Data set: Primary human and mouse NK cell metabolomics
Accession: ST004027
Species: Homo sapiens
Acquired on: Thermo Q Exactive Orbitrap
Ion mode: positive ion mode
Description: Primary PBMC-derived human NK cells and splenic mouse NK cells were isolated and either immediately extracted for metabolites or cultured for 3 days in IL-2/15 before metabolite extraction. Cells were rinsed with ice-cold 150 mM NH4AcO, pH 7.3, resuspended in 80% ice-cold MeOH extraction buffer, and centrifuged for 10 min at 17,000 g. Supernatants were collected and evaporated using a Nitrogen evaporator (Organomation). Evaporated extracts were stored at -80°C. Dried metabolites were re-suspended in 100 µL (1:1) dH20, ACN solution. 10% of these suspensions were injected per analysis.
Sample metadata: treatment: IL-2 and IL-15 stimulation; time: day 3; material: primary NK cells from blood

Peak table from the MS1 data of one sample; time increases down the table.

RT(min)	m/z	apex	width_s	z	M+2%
12.20	393.193	1.1e5	20	-	-
12.20	70.065	1.0e5	20	-	-
12.20	238.114	9.4e4	23	-	-
12.20	371.199	7.2e4	20	-	-
12.20	714.724	5.6e4	47	-	-
12.20	213.074	5.4e4	20	-	-
12.20	991.467	4.7e4	20	-	-
12.20	935.663	4.4e4	17	1	-
12.20	934.440	4.4e4	13	3	-
12.20	393.181	4.4e4	20	-	-
12.20	567.305	4.2e4	13	-	-
12.20	990.464	4.0e4	16	-	-
12.20	415.175	3.9e4	20	-	-
12.20	131.129	3.3e4	20	-	-
12.20	991.290	3.2e4	17	-	-
12.20	933.774	2.9e4	23	-	-
12.20	989.469	2.6e4	30	-	-
12.20	936.439	2.6e4	27	-	-
12.20	990.349	2.5e4	27	-	-
12.20	933.109	2.3e4	26	-	-
12.20	215.098	2.1e4	20	-	-
12.20	886.258	2.1e4	27	-	-
12.20	257.149	2.0e4	248	-	-
12.20	173.081	2.0e4	99	-	-
12.20	886.525	1.9e4	24	-	-
12.20	74.023	1.8e4	20	-	-
12.20	173.117	1.6e4	255	-	-
12.20	170.117	1.3e4	259	-	-
12.20	137.096	1.2e4	259	-	-
12.20	141.066	9.6e3	54	-	-
12.26	934.495	4.8e4	13	1	-
12.26	213.065	4.2e4	20	-	-
12.26	175.143	4.2e4	20	-	-
12.26	237.080	4.0e4	23	-	-
12.26	989.644	3.9e4	17	-	-
12.26	991.230	3.7e4	23	-	-
12.26	175.092	3.6e4	23	-	-
12.26	988.642	3.1e4	23	-	-
12.26	408.188	3.0e4	20	-	-
12.26	197.088	2.8e4	20	-	-
12.26	988.584	2.7e4	13	-	-
12.26	235.056	2.7e4	23	-	-
12.26	933.891	2.4e4	20	-	-
12.26	235.047	2.2e4	20	-	-
12.26	937.162	2.1e4	33	-	-
12.26	934.939	2.1e4	20	2	-
12.26	991.171	2.0e4	20	-	-
12.26	195.087	1.8e4	50	-	-
12.26	151.112	1.6e4	220	-	-
12.26	235.098	1.4e4	17	-	-
12.26	125.096	1.4e4	367	-	-
12.26	253.096	1.4e4	27	-	-
12.26	112.051	1.0e4	214	-	-
12.31	990.407	6.7e4	17	1	-
12.31	989.524	5.3e4	20	1	-
12.31	934.610	4.9e4	17	1	-
12.31	991.350	3.8e4	23	-	-
12.31	277.198	3.5e4	255	-	-
12.31	990.233	3.5e4	20	-	-
12.31	991.583	3.1e4	27	-	-
12.31	241.064	2.7e4	26	-	-
12.31	175.147	2.5e4	26	-	-
12.31	990.937	2.4e4	20	-	-
12.31	259.062	2.0e4	23	-	-
12.31	887.262	2.0e4	24	-	-
12.31	989.231	1.8e4	20	-	-
12.31	989.410	1.5e4	27	-	-
12.31	113.071	1.3e4	133	-	-
12.31	169.086	1.2e4	20	-	-
12.31	150.027	1.2e4	255	-	-
12.37	82.014	5.4e4	404	-	-
12.37	934.884	4.4e4	20	2	-
12.37	935.720	3.6e4	30	1	-
12.37	934.718	3.5e4	13	-	-
12.37	989.766	3.2e4	26	-	-
12.37	936.329	2.6e4	23	3	-
12.37	936.278	2.6e4	24	-	-
12.37	319.504	1.8e4	20	-	-
12.37	141.091	1.4e4	370	-	-
12.37	86.097	1.0e4	184	-	-
12.43	935.273	2.5e4	17	-	-
12.43	139.112	1.3e4	367	-	-
12.43	236.997	1.3e4	89	-	-
12.43	112.076	1.0e4	79	-	-
12.43	167.107	9.8e3	177	-	-
12.48	113.060	8.4e3	177	-	-
12.48	187.107	8.4e3	147	-	-
12.48	366.209	7.8e3	174	-	-
12.48	137.132	7.7e3	180	-	-
12.48	120.081	7.4e3	174	-	-
12.54	344.058	1.0e5	14	-	-
12.54	215.016	2.6e4	96	-	-
12.54	212.111	1.0e4	51	-	-
12.54	153.127	7.8e3	171	-	-
12.54	278.011	7.6e3	79	-	-
12.54	112.116	7.4e3	38	-	-
12.54	163.033	7.2e3	137	-	-
12.54	127.039	7.2e3	167	-	-
12.54	369.022	6.9e3	171	-	-
12.54	237.195	6.8e3	177	-	-
12.54	197.153	6.6e3	174	-	-
12.60	164.067	8.2e4	214	1	15
12.60	100.025	2.7e4	275	-	-
12.60	189.134	2.7e4	17	-	-
12.60	412.191	1.3e4	21	-	-
12.60	116.962	9.9e3	180	-	-
12.60	84.012	8.9e3	164	-	-
12.60	97.029	8.3e3	170	-	-
12.60	111.044	7.4e3	171	-	-
12.60	399.630	7.1e3	83	-	-
12.60	318.938	6.2e3	107	-	-
12.60	133.101	5.6e3	171	-	-
12.60	155.070	5.1e3	167	-	-
12.65	154.948	1.3e4	134	-	-
12.65	117.091	8.7e3	174	-	-
12.65	208.170	8.2e3	144	-	-
12.65	163.039	7.8e3	177	-	-
12.71	115.039	5.3e3	107	-	-
12.71	112.109	5.2e3	24	-	-
12.71	161.980	4.9e3	76	-	-
12.71	139.086	4.0e3	31	-	-
12.77	250.139	4.0e4	24	-	-
12.77	142.948	2.3e4	150	-	-
12.77	145.108	2.1e4	17	-	-
12.77	179.990	1.1e4	127	-	-
12.77	233.113	9.9e3	17	-	-
12.77	198.209	8.4e3	72	-	-
12.77	141.113	7.3e3	174	-	-
12.77	366.372	6.7e3	127	-	-
12.77	125.060	5.2e3	164	-	-
12.82	124.041	1.8e4	150	-	-
12.82	220.132	1.1e4	184	-	-
12.82	139.050	8.6e3	177	-	-
12.82	109.076	8.2e3	180	-	-
12.82	121.966	7.4e3	171	-	-
12.82	193.002	5.3e3	116	-	-
12.82	157.086	5.0e3	150	-	-
12.82	216.095	3.9e3	20	-	-
12.82	242.158	3.7e3	34	-	-
12.88	710.075	7.9e3	37	-	-
12.88	212.114	7.1e3	48	-	-
12.88	256.263	4.8e3	76	-	-
12.88	145.069	4.4e3	97	-	-
12.88	152.070	4.4e3	143	-	-
12.94	212.206	4.2e4	143	2	-
12.94	220.925	7.8e3	134	-	-
12.94	181.031	7.8e3	127	-	-
12.94	135.117	6.9e3	171	-	-
12.94	101.071	5.8e3	82	-	-
12.94	96.045	5.0e3	164	-	-
12.94	340.357	4.4e3	48	-	-
12.94	210.185	3.6e3	20	-	-
12.99	212.086	3.7e4	174	-	-
12.99	168.096	9.9e3	177	-	-
12.99	182.928	6.3e3	120	-	-
12.99	105.070	4.1e3	59	-	-
12.99	126.970	4.0e3	41	-	-
12.99	177.127	3.7e3	27	-	-
13.05	88.076	8.3e4	150	-	-
13.05	163.079	1.4e4	130	-	-
13.05	152.057	1.3e4	144	-	-
13.05	208.118	5.2e3	38	-	-
13.05	183.138	5.2e3	150	-	-
13.05	712.217	5.1e3	35	-	-
13.05	393.285	5.1e3	140	-	-
13.05	257.967	4.6e3	103	-	-
13.05	156.980	4.2e3	117	-	-
13.05	340.028	4.1e3	31	-	-
13.11	180.086	1.6e4	150	-	-
13.11	100.040	1.1e4	184	-	-
13.11	428.036	1.0e4	14	-	-
13.11	102.022	4.7e3	110	-	-
13.11	227.211	4.3e3	20	-	-
13.11	327.007	3.8e3	27	-	-
13.11	136.105	3.4e3	24	-	-
13.16	143.081	7.9e3	177	-	-
13.16	155.981	7.8e3	127	-	-
13.16	114.955	7.5e3	113	-	-
13.16	197.008	6.5e3	114	-	-
13.16	203.183	4.7e3	45	-	-
13.16	218.110	4.0e3	24	-	-
13.16	311.944	3.9e3	24	-	-
13.22	195.974	5.9e3	120	-	-
13.22	175.090	5.1e3	123	-	-
13.22	246.133	4.7e3	37	-	-
13.22	185.117	4.2e3	96	-	-
13.22	83.086	4.0e3	45	-	-
13.28	126.055	1.3e4	150	-	-
13.28	136.076	8.2e3	174	-	-
13.33	122.006	2.1e4	147	-	-
13.33	270.148	9.6e3	25	-	-
13.33	122.081	7.3e3	171	-	-
13.40	98.097	4.8e3	123	-	-
13.40	297.960	3.1e3	25	-	-
13.45	233.124	4.2e4	31	-	-
13.45	200.938	6.6e3	130	-	-
13.45	115.954	5.3e3	140	-	-
13.45	200.128	5.0e3	59	-	-
13.45	224.127	4.9e3	120	-	-
13.45	126.066	3.9e3	45	-	-
13.45	202.107	3.3e3	28	-	-
13.51	370.232	4.3e3	55	-	-
13.51	391.283	4.0e3	80	-	-
13.51	221.931	3.5e3	38	-	-
13.51	80.980	3.2e3	28	-	-
13.57	128.082	6.2e3	170	-	-
13.57	213.159	5.5e3	164	-	-
13.57	147.080	5.2e3	160	-	-
13.57	227.211	4.0e3	42	-	-
13.57	87.056	3.7e3	48	-	-
13.57	177.957	3.0e3	45	-	-
13.63	140.004	4.5e3	62	-	-
13.63	240.918	4.4e3	79	-	-
13.63	144.102	4.1e3	86	-	-
13.69	381.296	1.4e4	167	-	-
13.69	213.112	5.6e3	103	-	-
13.69	117.102	5.2e3	160	-	-
13.69	101.025	4.9e3	97	-	-
13.69	129.055	3.9e3	62	-	-
13.69	273.959	3.6e3	62	-	-
13.69	140.082	3.3e3	28	-	-
13.74	203.113	3.2e4	28	-	-
13.74	212.111	9.7e3	98	-	-
13.74	124.112	5.3e3	86	-	-
13.74	408.307	4.6e3	86	-	-
13.74	149.132	4.6e3	97	-	-
13.74	445.118	3.6e3	41	-	-
13.80	212.081	1.9e4	109	-	-
13.80	353.265	1.1e4	160	-	-
13.80	445.163	6.9e3	170	-	-
13.80	199.144	3.6e3	56	-	-
13.80	354.034	2.9e3	28	-	-
13.86	274.056	1.3e4	137	-	-
13.86	257.932	1.1e4	17	-	-
13.86	172.097	1.1e4	180	-	-
13.86	159.113	7.5e3	177	-	-
13.86	290.034	6.9e3	117	-	-
13.86	158.096	4.6e3	63	-	-
13.86	238.179	3.7e3	49	-	-
13.86	231.134	3.4e3	45	-	-
13.92	137.984	1.0e4	137	-	-
13.92	240.142	1.0e4	177	-	-
13.92	222.920	9.8e3	137	-	-
13.92	112.076	8.2e3	52	-	-
13.92	112.116	6.7e3	116	-	-
13.92	117.960	5.8e3	147	-	-
13.92	137.025	3.9e3	41	-	-
13.92	89.071	3.3e3	20	-	-
13.92	209.060	3.3e3	31	-	-
13.97	233.967	9.4e3	127	-	-
13.97	198.001	7.9e3	127	-	-
13.97	156.990	6.5e3	164	-	-
13.97	236.897	4.8e3	110	-	-
13.97	130.933	4.8e3	93	-	-
13.97	100.112	4.6e3	76	-	-
13.97	202.918	4.5e3	72	-	-
13.97	219.989	3.9e3	117	-	-
14.04	96.958	1.7e4	150	-	-
14.04	220.919	1.6e4	140	-	-
14.04	156.110	4.2e3	55	-	-
14.04	230.916	3.9e3	31	-	-
14.04	93.070	3.6e3	38	-	-
14.04	199.015	2.9e3	35	-	-
14.09	193.094	3.6e4	137	-	-
14.09	220.182	5.3e3	164	-	-
14.09	356.005	4.3e3	83	-	-
14.09	274.164	4.0e3	65	-	-
14.09	141.127	3.9e3	34	-	-
14.09	139.988	3.9e3	66	-	-
14.09	143.070	3.8e3	72	-	-
14.09	168.102	3.5e3	17	-	-
14.15	79.022	7.2e4	82	-	-
14.15	115.964	1.3e4	184	-	-
14.15	244.934	1.2e4	134	-	-
14.15	97.065	9.1e3	184	-	-
14.15	709.933	6.7e3	79	-	-
14.15	197.017	5.4e3	117	-	-
14.15	149.060	4.5e3	113	-	-
14.15	182.117	3.7e3	55	-	-
14.15	228.231	3.6e3	28	-	-
14.20	74.097	7.9e3	180	-	-
14.20	151.096	7.5e3	174	-	-
14.20	110.105	5.3e3	153	-	-
14.20	177.127	4.8e3	98	-	-
14.20	142.938	4.6e3	100	-	-
14.20	401.246	4.2e3	48	-	-
14.20	156.138	4.1e3	64	-	-
14.20	198.949	3.8e3	63	-	-
14.20	144.138	3.7e3	14	-	-
14.20	218.138	3.7e3	27	-	-
14.20	121.973	3.6e3	48	-	-
14.20	146.165	3.0e3	24	-	-
14.20	149.096	2.9e3	17	-	-
14.26	203.052	2.8e4	186	-	-
14.26	209.068	8.2e3	120	-	-
14.26	89.108	6.2e3	153	-	-
14.26	114.119	3.1e3	17	-	-
14.32	296.925	1.3e4	113	-	-
14.32	116.082	1.0e4	27	-	-
14.32	374.902	9.4e3	123	-	-
14.32	178.962	9.3e3	130	-	-
14.32	117.070	9.2e3	180	-	-
14.32	256.933	6.5e3	124	-	-
14.32	181.122	6.4e3	170	-	-
14.32	198.962	6.2e3	99	-	-
14.32	203.955	6.0e3	130	-	-
14.32	532.169	4.6e3	38	-	-
14.32	136.105	4.5e3	79	-	-
14.32	215.076	4.2e3	72	-	-
14.32	234.064	4.1e3	110	-	-
14.32	138.091	3.8e3	24	-	-
14.32	314.048	3.7e3	83	-	-
14.32	261.159	3.0e3	31	-	-
14.38	136.950	1.7e4	150	-	-
14.38	274.943	1.2e4	127	-	-
14.38	119.040	9.8e3	171	-	-
14.38	220.887	4.9e3	123	-	-
14.43	141.051	1.9e4	211	-	-
14.43	218.948	1.2e4	102	-	-
14.43	174.001	6.1e3	117	-	-
14.43	218.955	4.7e3	58	-	-
14.43	219.983	4.6e3	44	-	-
14.43	242.158	4.3e3	85	-	-
14.43	153.066	4.2e3	140	-	-
14.43	195.138	4.0e3	43	-	-
14.43	278.915	3.5e3	41	-	-
14.43	137.071	3.1e3	30	-	-
14.49	260.912	1.1e4	103	-	-
14.49	244.902	7.3e3	127	-	-
14.49	109.065	6.8e3	170	-	-
14.49	266.914	6.3e3	144	-	-
14.49	218.895	4.9e3	72	-	-
14.49	380.020	4.7e3	61	-	-
14.49	122.970	4.5e3	106	-	-
14.49	187.096	3.8e3	30	-	-
14.49	138.066	3.4e3	47	-	-
14.54	143.039	3.4e4	190	-	-
14.54	120.972	2.7e4	154	-	-
14.54	190.050	6.8e3	174	-	-
14.54	196.967	5.9e3	123	-	-
14.54	139.086	3.9e3	37	-	-
14.60	186.944	9.4e4	130	1	12
14.60	162.929	2.9e4	160	-	-
14.60	284.926	8.6e3	64	-	-
14.60	112.116	6.7e3	50	-	-
14.60	140.997	6.3e3	119	-	-
14.60	326.882	5.2e3	51	-	-
14.60	225.123	4.2e3	20	-	-
14.60	155.081	4.2e3	93	-	-
14.60	362.897	4.0e3	23	-	-
14.66	202.921	5.1e4	98	-	-
14.66	164.930	3.4e4	167	-	-
14.66	82.538	5.8e3	170	-	-
14.66	300.896	4.9e3	30	-	-
14.66	88.040	4.7e3	126	-	-
14.66	416.869	4.6e3	33	-	-
14.66	199.144	4.0e3	27	-	-
14.71	186.912	2.6e4	67	-	-
14.71	184.888	1.2e4	95	-	-
14.71	164.920	1.0e4	167	-	-
14.71	240.930	5.5e3	43	-	-
14.71	146.925	5.2e3	53	-	-
14.71	101.071	5.0e3	57	-	-
14.77	226.936	5.4e4	67	1	12
14.77	268.893	3.2e4	60	-	-
14.77	226.904	2.5e4	53	-	-
14.77	308.885	2.2e4	50	-	-
14.77	242.914	6.4e3	50	-	-
14.77	204.913	5.9e3	27	-	-
14.77	420.318	4.9e3	93	-	-
14.77	350.898	4.6e3	44	-	-
14.82	292.907	5.5e4	50	1	-
14.82	224.881	8.9e3	57	-	-
14.82	335.196	6.0e3	157	-	-
14.82	290.852	5.3e3	40	-	-
14.82	108.045	5.1e3	167	-	-
14.88	358.879	3.5e4	47	-	-
14.88	332.900	1.0e4	43	-	-
14.88	112.076	8.6e3	53	-	-
14.88	424.850	7.2e3	30	-	-
14.88	376.296	4.7e3	130	-	-
14.88	124.112	4.3e3	34	-	-
14.93	398.871	2.2e4	63	-	-
14.93	530.813	2.0e4	34	-	-
14.93	374.856	1.9e4	69	-	-
14.93	266.896	1.3e4	43	-	-
14.93	480.820	1.2e4	40	-	-
14.93	127.075	8.4e3	177	-	-
14.93	203.072	4.9e3	85	-	-
14.93	156.110	4.7e3	20	-	-
14.93	105.070	4.5e3	47	-	-
14.99	570.808	2.2e4	50	-	-
14.99	610.768	5.6e3	33	-	-
14.99	184.920	4.6e3	47	-	-
14.99	98.097	4.0e3	14	-	-
15.04	250.050	1.1e5	136	1	7
15.04	72.081	2.3e4	210	-	-
15.04	166.046	1.4e4	187	-	-
15.04	268.103	1.2e4	180	-	-
15.04	438.832	5.9e3	27	-	-
